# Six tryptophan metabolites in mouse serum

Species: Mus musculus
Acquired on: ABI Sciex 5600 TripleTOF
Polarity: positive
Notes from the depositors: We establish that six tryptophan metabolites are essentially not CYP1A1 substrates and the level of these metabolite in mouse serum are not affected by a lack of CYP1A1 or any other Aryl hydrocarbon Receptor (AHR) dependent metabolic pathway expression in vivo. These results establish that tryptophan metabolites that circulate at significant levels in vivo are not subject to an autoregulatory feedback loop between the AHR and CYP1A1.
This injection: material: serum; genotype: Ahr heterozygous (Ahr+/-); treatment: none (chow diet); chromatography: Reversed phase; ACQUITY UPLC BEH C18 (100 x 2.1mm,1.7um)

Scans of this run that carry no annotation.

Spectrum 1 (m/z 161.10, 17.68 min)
ms2 = [(55.9312, 180), (79.0623, 53), (91.0552, 660), (103.0517, 61), (117.0685, 423), (133.0608, 347), (133.0702, 208), (144.0578, 217), (146.0784, 654), (146.1006, 509), (161.0967, 1000)]

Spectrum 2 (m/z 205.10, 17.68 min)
ms2 = [(105.0726, 185), (107.0826, 560), (123.0761, 1000), (130.0749, 308), (135.1151, 628), (149.0241, 440), (189.1134, 248)]

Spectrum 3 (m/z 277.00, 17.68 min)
ms2 = [(133.9273, 167), (217.8623, 107), (235.1760, 166), (235.8511, 1000)]

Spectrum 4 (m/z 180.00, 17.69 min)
ms2 = [(77.0371, 281), (81.0680, 289), (96.8947, 315), (108.0840, 1000)]

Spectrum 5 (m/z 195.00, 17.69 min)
ms2 = [(50.0156, 25), (51.0237, 57), (65.0366, 130), (77.0373, 405), (93.0330, 129), (95.0488, 965), (107.0453, 37), (121.0277, 530), (121.0666, 118), (123.0819, 30), (135.1187, 52), (136.0469, 62), (139.0442, 211), (149.0479, 44), (149.0591, 67), (149.0642, 236), (159.1147, 90), (163.0695, 68), (167.0702, 1000), (177.0885, 24)]

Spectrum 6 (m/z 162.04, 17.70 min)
ms2 = [(57.9320, 91), (70.0666, 130), (73.0275, 1000), (73.9527, 62), (99.9706, 96), (116.0710, 660), (117.0598, 104), (132.0763, 248), (143.9612, 86), (146.0970, 260), (147.1016, 116)]

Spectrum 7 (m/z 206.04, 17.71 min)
ms2 = [(73.0282, 1000), (92.0607, 449), (120.9719, 773)]

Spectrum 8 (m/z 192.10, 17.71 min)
ms2 = [(64.9273, 554), (82.0725, 623), (105.0697, 470), (119.0444, 1000)]

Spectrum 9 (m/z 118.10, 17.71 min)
ms2 = [(58.0647, 1000), (59.0727, 259), (59.9306, 163), (61.9256, 67), (71.9282, 34), (72.9367, 205), (76.9317, 130), (98.9591, 34)]

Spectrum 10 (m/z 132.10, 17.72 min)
ms2 = [(61.9268, 44), (62.9280, 1000), (71.9286, 47), (73.9399, 32), (90.9036, 202), (102.9521, 37), (103.9533, 310)]

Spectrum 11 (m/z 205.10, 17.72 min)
ms2 = [(77.0365, 429), (79.0566, 348), (121.0993, 436), (123.0780, 543), (135.1216, 341), (145.0990, 471), (163.1524, 1000)]

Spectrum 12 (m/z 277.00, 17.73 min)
ms2 = [(235.1626, 998), (235.8471, 1000)]

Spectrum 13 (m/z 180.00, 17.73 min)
ms2 = [(108.0799, 1000), (122.0946, 355)]

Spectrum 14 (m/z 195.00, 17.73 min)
ms2 = [(51.0211, 22), (65.0379, 155), (67.0532, 51), (69.0660, 35), (77.0371, 468), (79.0550, 74), (81.0689, 75), (93.0306, 182), (95.0484, 1000), (95.0795, 41), (107.0521, 87), (107.0912, 22), (109.0984, 66), (121.0278, 713), (121.0650, 69), (133.0816, 24), (135.1158, 49), (135.1240, 24), (136.0471, 146), (139.0423, 222), (149.0580, 756), (159.1138, 79), (163.0800, 240), (167.0725, 943), (177.0959, 83)]

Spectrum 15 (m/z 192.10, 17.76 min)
ms2 = [(79.0548, 432), (105.9514, 1000)]

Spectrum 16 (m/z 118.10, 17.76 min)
ms2 = [(55.9357, 35), (57.9311, 24), (58.0646, 1000), (59.0725, 243), (59.9308, 146), (61.9271, 79), (72.9371, 139), (76.9325, 186)]

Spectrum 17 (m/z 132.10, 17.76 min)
ms2 = [(61.9294, 42), (62.9291, 1000), (63.9264, 56), (71.9293, 45), (90.9047, 263), (103.9528, 320)]

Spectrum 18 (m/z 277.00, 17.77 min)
ms2 = [(179.1089, 1000), (199.0308, 395), (215.0102, 548)]

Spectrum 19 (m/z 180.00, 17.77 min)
ms2 = [(73.0283, 967), (78.0389, 1000), (97.8949, 187), (122.1041, 834)]

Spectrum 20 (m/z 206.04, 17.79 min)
ms2 = [(73.0295, 183), (136.1203, 1000)]

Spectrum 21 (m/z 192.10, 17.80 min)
ms2 = [(119.0483, 1000)]

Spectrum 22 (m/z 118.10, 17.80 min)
ms2 = [(55.9343, 81), (58.0651, 1000), (59.0723, 238), (59.9301, 254), (61.9267, 91), (72.9382, 175), (76.9324, 271), (89.9376, 55)]

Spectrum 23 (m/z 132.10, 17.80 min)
ms2 = [(61.9279, 202), (62.9290, 1000), (72.9373, 89), (73.9410, 72), (90.9030, 278), (102.9608, 42), (103.9558, 455)]

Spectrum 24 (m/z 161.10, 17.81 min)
ms2 = [(65.0407, 122), (79.0498, 202), (79.0551, 67), (87.9459, 284), (91.0554, 651), (105.0734, 78), (114.9558, 568), (115.0565, 81), (117.0722, 1000), (119.0892, 331), (127.0580, 85), (128.0624, 257), (133.0646, 437), (145.0753, 456), (146.0824, 137)]

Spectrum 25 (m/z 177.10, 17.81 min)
ms2 = [(55.9363, 149), (57.9342, 91), (59.9308, 62), (65.0386, 64), (72.9354, 68), (77.0367, 81), (91.0532, 101), (93.0671, 51), (94.8985, 1000), (98.9606, 26), (100.9547, 27), (121.0255, 58), (121.1054, 117), (135.9251, 902), (149.0269, 682)]

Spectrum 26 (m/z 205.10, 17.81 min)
ms2 = [(79.0511, 86), (91.0613, 644), (121.1009, 318), (123.0788, 962), (146.9045, 350), (149.0203, 1000)]

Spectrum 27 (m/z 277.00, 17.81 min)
ms2 = [(135.9285, 1000), (235.1649, 658), (235.8591, 879), (259.0205, 460)]

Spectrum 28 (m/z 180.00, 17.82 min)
ms2 = [(53.9505, 1000), (73.0281, 436)]

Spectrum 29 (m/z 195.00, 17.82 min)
ms2 = [(51.0235, 36), (65.0391, 161), (77.0381, 505), (89.0680, 63), (91.0570, 95), (93.0269, 48), (93.0317, 80), (95.0481, 696), (121.0297, 661), (123.0911, 56), (139.0376, 177), (149.0586, 456), (163.0726, 75), (167.0728, 1000), (177.1260, 67)]

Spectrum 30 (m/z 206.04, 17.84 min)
ms2 = [(73.0269, 1000)]

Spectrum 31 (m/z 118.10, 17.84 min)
ms2 = [(57.9325, 36), (58.0645, 1000), (59.0726, 290), (59.9293, 210), (61.9287, 76), (72.9358, 158), (72.9430, 27), (76.9313, 277), (89.9369, 120), (98.9639, 32)]

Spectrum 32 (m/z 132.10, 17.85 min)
ms2 = [(61.9272, 20), (62.9281, 1000), (71.9267, 101), (72.9310, 58), (73.9331, 73), (90.9021, 343), (90.9375, 40), (102.9519, 129), (103.9535, 317), (103.9615, 97), (105.0956, 35)]

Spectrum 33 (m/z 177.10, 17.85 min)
ms2 = [(56.9413, 45), (59.9335, 70), (65.0368, 73), (91.0597, 115), (93.0321, 29), (94.9007, 682), (98.9632, 30), (100.9580, 121), (121.0245, 33), (121.1052, 99), (135.9268, 1000), (149.0201, 334), (149.0462, 147)]

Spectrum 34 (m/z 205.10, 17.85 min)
ms2 = [(91.0523, 86), (123.0810, 1000), (149.0160, 660), (149.0245, 110), (149.0384, 330), (149.1229, 110), (159.0940, 341), (187.1122, 123)]

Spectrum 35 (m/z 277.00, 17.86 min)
ms2 = [(93.0702, 513), (117.0688, 383), (135.9232, 619), (174.9579, 938), (199.0383, 1000)]

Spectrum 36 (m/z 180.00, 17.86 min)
ms2 = [(97.9408, 855), (134.0912, 1000)]

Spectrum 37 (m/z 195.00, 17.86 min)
ms2 = [(51.0245, 42), (65.0395, 124), (77.0393, 208), (77.0518, 38), (89.0544, 28), (89.0624, 28), (93.0294, 42), (93.0375, 108), (93.0696, 28), (95.0481, 429), (119.0865, 96), (121.0274, 563), (121.0682, 24), (123.0790, 97), (139.0385, 86), (149.0576, 418), (163.0733, 209), (163.0846, 37), (167.0714, 1000)]

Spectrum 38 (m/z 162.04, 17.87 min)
ms2 = [(55.9336, 47), (57.9366, 136), (58.9432, 32), (70.0703, 194), (72.0431, 36), (73.0285, 1000), (89.0347, 40), (98.9611, 73), (99.9685, 105), (115.9636, 23), (116.0714, 735), (116.9492, 68), (131.0758, 96), (133.0642, 73), (143.9557, 152), (144.0570, 51), (146.0989, 255), (147.0756, 77), (147.1021, 51)]

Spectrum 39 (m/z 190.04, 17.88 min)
ms2 = [(103.9629, 1000)]

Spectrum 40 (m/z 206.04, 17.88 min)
ms2 = [(73.0274, 664), (93.0684, 1000)]

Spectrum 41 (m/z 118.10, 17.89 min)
ms2 = [(55.9299, 29), (58.0647, 1000), (59.0720, 224), (59.9305, 73), (61.9271, 90), (71.9302, 25), (71.9395, 25), (72.9378, 109), (76.9322, 150), (89.9360, 28), (98.9592, 29)]

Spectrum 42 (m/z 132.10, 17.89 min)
ms2 = [(55.9346, 39), (62.9283, 1000), (72.9402, 44), (86.0919, 64), (89.9386, 66), (90.9025, 208), (90.9099, 33), (102.9557, 53), (103.9505, 198)]

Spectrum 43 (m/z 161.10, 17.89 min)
ms2 = [(57.9330, 104), (74.9386, 158), (91.0511, 131), (103.0539, 185), (105.0708, 187), (119.0799, 199), (131.0491, 52), (146.0831, 166), (161.1015, 1000)]

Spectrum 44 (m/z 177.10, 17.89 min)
ms2 = [(57.9343, 276), (59.9286, 82), (65.0378, 171), (77.0334, 93), (87.9366, 66), (91.0564, 355), (93.0323, 102), (94.8969, 1000), (98.9662, 106), (129.0763, 281), (131.0847, 122), (135.9242, 879), (135.9374, 210), (149.0162, 266), (149.0275, 259)]

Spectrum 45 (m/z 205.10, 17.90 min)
ms2 = [(51.0194, 190), (91.0518, 339), (123.0822, 1000), (149.0224, 650)]

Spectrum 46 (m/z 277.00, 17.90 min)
ms2 = [(95.0782, 1000), (135.9326, 341), (183.0444, 396), (199.0343, 207)]

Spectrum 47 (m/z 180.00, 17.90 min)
ms2 = [(93.0609, 1000)]

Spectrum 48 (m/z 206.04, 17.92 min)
ms2 = [(160.0885, 1000)]

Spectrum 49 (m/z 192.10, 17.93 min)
ms2 = [(150.0867, 1000)]

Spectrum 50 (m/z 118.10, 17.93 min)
ms2 = [(58.0651, 1000), (59.0725, 240), (59.9307, 192), (61.9273, 74), (71.9292, 69), (72.9375, 149), (76.9329, 287), (89.9421, 38)]

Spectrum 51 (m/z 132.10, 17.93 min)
ms2 = [(59.9319, 38), (62.9290, 1000), (90.9008, 126), (103.9544, 219)]
